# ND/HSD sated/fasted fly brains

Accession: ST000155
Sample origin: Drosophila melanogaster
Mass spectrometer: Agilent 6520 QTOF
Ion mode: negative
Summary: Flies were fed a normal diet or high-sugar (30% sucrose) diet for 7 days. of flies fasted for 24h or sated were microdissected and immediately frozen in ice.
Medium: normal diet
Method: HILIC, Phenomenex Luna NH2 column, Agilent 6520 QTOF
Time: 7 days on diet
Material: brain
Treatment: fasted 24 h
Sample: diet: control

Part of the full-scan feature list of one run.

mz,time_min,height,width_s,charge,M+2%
706.991,1.46,7.8e2,29,-,-
176.980,1.46,7.7e2,15,-,-
285.047,1.48,1.1e3,33,-,-
352.854,1.48,7.4e2,21,-,-
283.264,1.49,1.6e3,20,-,-
156.947,1.49,1.3e3,30,-,-
234.921,1.51,9.7e2,7,-,-
129.092,1.53,6.8e2,21,-,-
177.041,1.59,9.6e2,42,-,-
653.301,1.64,1.4e3,9,1,-
459.327,1.64,1.2e3,7,-,-
596.335,1.64,1.1e3,7,-,-
594.509,1.64,8.4e2,12,-,-
568.503,1.64,7.8e2,6,-,-
679.313,1.64,7.6e2,9,-,-
209.068,1.64,7.6e2,29,-,-
524.277,1.66,1.1e3,12,-,-
297.046,1.66,1.1e3,12,-,-
235.181,1.66,1.0e3,21,-,-
285.041,1.66,8.3e2,6,-,-
212.072,1.66,7.5e2,10,-,-
592.578,1.68,2.3e3,7,-,-
508.476,1.68,1.9e3,7,-,-
534.491,1.68,1.6e3,10,-,-
562.517,1.68,1.5e3,8,-,-
597.524,1.68,1.4e3,11,-,-
314.079,1.68,8.9e2,17,-,-
507.487,1.68,8.8e2,7,-,-
585.341,1.68,8.5e2,8,-,-
199.168,1.68,8.1e2,58,-,-
554.514,1.68,7.2e2,8,-,-
308.295,1.69,1.8e3,7,-,-
534.485,1.69,1.7e3,10,-,-
208.072,1.69,1.6e3,8,-,-
242.176,1.69,1.2e3,12,-,-
396.347,1.69,1.2e3,8,-,-
281.421,1.69,8.1e2,14,-,-
598.510,1.71,2.1e3,8,-,-
546.456,1.71,1.3e3,6,-,-
431.137,1.71,9.9e2,15,-,-
543.463,1.71,9.7e2,8,-,-
618.516,1.71,7.1e2,9,-,-
570.468,1.73,2.4e3,8,-,-
402.313,1.73,2.0e3,6,-,-
544.451,1.73,1.9e3,7,-,-
411.276,1.73,1.8e3,8,1,-
415.306,1.73,1.7e3,7,-,-
247.047,1.73,1.6e3,9,-,-
404.306,1.73,1.4e3,5,-,-
277.221,1.73,1.1e3,4,-,-
316.244,1.73,9.6e2,50,-,-
227.198,1.73,7.8e2,13,-,-
669.159,1.73,7.6e2,13,-,-
348.230,1.74,1.6e3,5,-,-
330.222,1.74,1.6e3,5,-,-
324.234,1.74,1.2e3,5,-,-
387.268,1.74,1.1e3,12,-,-
417.320,1.74,1.1e3,7,-,-
334.233,1.74,9.8e2,5,-,-
958.971,1.74,7.3e2,23,-,-
371.071,1.74,7.1e2,12,-,-
833.607,1.74,7.0e2,12,-,-
339.230,1.76,2.1e3,42,-,-
830.605,1.76,2.0e3,12,1,-
295.244,1.76,1.7e3,9,-,-
659.473,1.76,1.7e3,4,1,-
704.460,1.76,1.6e3,11,1,50
804.573,1.76,1.6e3,17,1,-
421.156,1.76,1.2e3,4,-,-
657.463,1.76,1.1e3,5,-,-
645.114,1.76,1.1e3,5,-,-
828.573,1.76,9.7e2,7,-,-
688.468,1.76,9.3e2,4,-,-
829.575,1.76,8.4e2,6,-,-
675.473,1.76,7.6e2,9,-,-
764.534,1.78,1.8e3,27,1,103
802.561,1.78,1.5e3,8,1,-
768.544,1.78,1.3e3,33,-,-
673.473,1.78,1.2e3,10,-,-
826.552,1.78,1.0e3,4,-,-
645.121,1.78,7.3e2,13,-,-
782.567,1.78,6.7e2,7,-,-
723.491,1.79,1.1e3,12,-,-
813.546,1.79,9.4e2,35,-,-
876.540,1.79,8.9e2,17,-,-
762.536,1.79,6.9e2,9,-,-
671.463,1.81,1.4e3,37,-,-
693.449,1.81,1.0e3,19,-,-
854.558,1.81,9.9e2,33,-,-
765.529,1.81,7.4e2,14,-,-
691.974,1.83,2.5e3,6,-,-
554.333,1.83,1.9e3,7,1,86
1030.013,1.83,1.5e3,6,-,-
794.006,1.83,1.1e3,5,-,-
721.475,1.83,1.0e3,7,-,-
433.234,1.83,9.1e2,12,-,-
719.463,1.83,8.2e2,17,-,-
233.046,1.84,1.2e3,36,-,-
852.540,1.84,1.1e3,34,-,-
552.329,1.84,1.1e3,8,-,-
